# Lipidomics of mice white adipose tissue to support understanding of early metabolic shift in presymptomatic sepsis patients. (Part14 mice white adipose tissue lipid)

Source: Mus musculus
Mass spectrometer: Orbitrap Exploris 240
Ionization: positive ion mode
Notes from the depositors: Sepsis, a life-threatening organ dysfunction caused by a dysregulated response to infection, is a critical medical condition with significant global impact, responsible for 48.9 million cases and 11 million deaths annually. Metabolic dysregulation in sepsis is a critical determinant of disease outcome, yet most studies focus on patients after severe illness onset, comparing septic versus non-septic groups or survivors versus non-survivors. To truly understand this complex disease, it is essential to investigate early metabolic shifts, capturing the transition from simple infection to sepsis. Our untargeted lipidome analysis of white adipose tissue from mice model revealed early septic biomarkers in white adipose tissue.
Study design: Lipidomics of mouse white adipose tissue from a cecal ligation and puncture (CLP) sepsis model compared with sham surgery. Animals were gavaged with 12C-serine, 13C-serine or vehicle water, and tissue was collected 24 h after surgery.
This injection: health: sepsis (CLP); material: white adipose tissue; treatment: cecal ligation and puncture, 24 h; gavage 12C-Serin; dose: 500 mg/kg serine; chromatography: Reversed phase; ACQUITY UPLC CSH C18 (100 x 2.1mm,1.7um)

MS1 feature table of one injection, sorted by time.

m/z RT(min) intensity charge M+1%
554.176 8.14 6.3e5 - -
382.044 8.14 4.9e5 - -
834.225 8.15 1.9e6 - -
836.223 8.15 8.2e5 - -
766.538 8.16 3.6e6 1 55
892.295 8.16 6.8e5 1 69
629.196 8.16 5.3e5 - -
702.212 8.19 1.0e6 - -
585.448 8.19 3.7e5 - -
860.185 8.20 1.8e6 - -
580.494 8.20 7.3e5 - -
858.185 8.21 3.8e6 - -
876.158 8.21 1.6e6 - -
878.157 8.21 4.4e5 - -
914.290 8.21 4.1e5 - -
922.306 8.22 2.9e5 - -
224.128 8.23 9.9e5 - -
861.184 8.23 9.1e5 1 42
746.152 8.23 8.4e5 1 73
866.246 8.23 8.1e5 - -
581.497 8.23 4.0e5 - -
873.160 8.24 3.5e6 1 86
786.592 8.24 3.4e6 1 23
859.184 8.24 3.3e6 - -
775.595 8.24 1.5e6 1 46
877.157 8.24 9.5e5 - -
745.152 8.24 9.5e5 - -
878.240 8.24 6.7e5 - -
868.245 8.24 5.3e5 1 44
879.242 8.25 7.0e5 - -
806.567 8.25 6.2e5 1 51
837.565 8.25 3.4e5 - -
913.292 8.26 1.0e6 - -
867.247 8.26 4.9e5 - -
893.254 8.26 3.6e5 - -
1193.168 8.26 3.4e5 - -
818.605 8.27 3.4e5 1 48
810.601 8.29 2.8e6 1 52
738.505 8.29 6.2e5 1 55
1220.199 8.29 6.2e5 1 114
227.451 8.30 8.2e5 - -
747.572 8.30 6.9e5 - -
791.572 8.30 3.3e5 - -
1164.137 8.31 1.2e6 1 110
766.575 8.33 3.7e6 1 49
746.570 8.33 1.5e6 - -
1105.171 8.33 8.9e5 1 89
741.195 8.34 1.9e6 1 73
781.187 8.34 3.4e5 1 76
986.222 8.34 3.1e5 1 83
818.278 8.35 9.9e5 1 73
1104.171 8.35 8.0e5 - -
1161.233 8.35 3.2e5 1 112
797.161 8.35 3.1e5 - -
804.265 8.36 1.7e6 1 70
770.509 8.37 5.3e5 1 57
832.295 8.37 3.0e5 1 68
910.218 8.38 2.2e6 1 83
967.286 8.39 5.2e5 - -
728.266 8.39 3.8e5 1 63
966.285 8.42 4.3e5 - -
968.263 8.44 5.4e5 1 81
940.229 8.46 4.1e5 1 93
864.230 8.46 2.8e5 - -
836.197 8.48 4.5e5 1 84
611.465 8.50 4.0e6 1 39
627.439 8.50 3.0e6 1 41
648.557 8.50 9.7e5 1 47
782.569 8.50 9.5e5 1 54
766.537 8.50 5.5e5 1 39
966.315 8.50 4.1e5 - -
732.552 8.50 3.7e5 - -
638.270 8.51 2.8e6 1 61
589.483 8.51 4.9e5 1 46
656.525 8.51 4.8e5 1 40
634.541 8.54 2.2e6 1 44
764.520 8.54 4.9e5 1 54
792.592 8.54 4.3e5 - -
796.585 8.55 1.3e6 1 54
702.211 8.56 5.2e5 1 65
772.585 8.57 1.2e6 1 51
774.543 8.60 1.3e6 1 50
596.169 8.63 1.1e6 1 52
1010.216 8.74 1.1e6 1 95
982.185 8.74 1.1e6 1 87
742.576 8.74 6.3e5 1 49
954.154 8.75 3.2e6 1 92
996.200 8.75 6.4e5 1 96
768.590 8.76 1.4e6 1 48
910.218 8.76 7.9e5 1 84
875.182 8.76 5.5e5 1 86
1074.288 8.76 4.5e5 1 100
854.229 8.77 5.0e5 1 52
700.235 8.79 3.7e6 1 68
852.243 8.80 7.1e5 - -
853.232 8.80 6.4e5 - -
728.266 8.81 4.2e5 1 61
880.261 8.81 3.5e5 - -
881.262 8.81 3.5e5 1 81
760.200 8.88 4.8e5 1 72
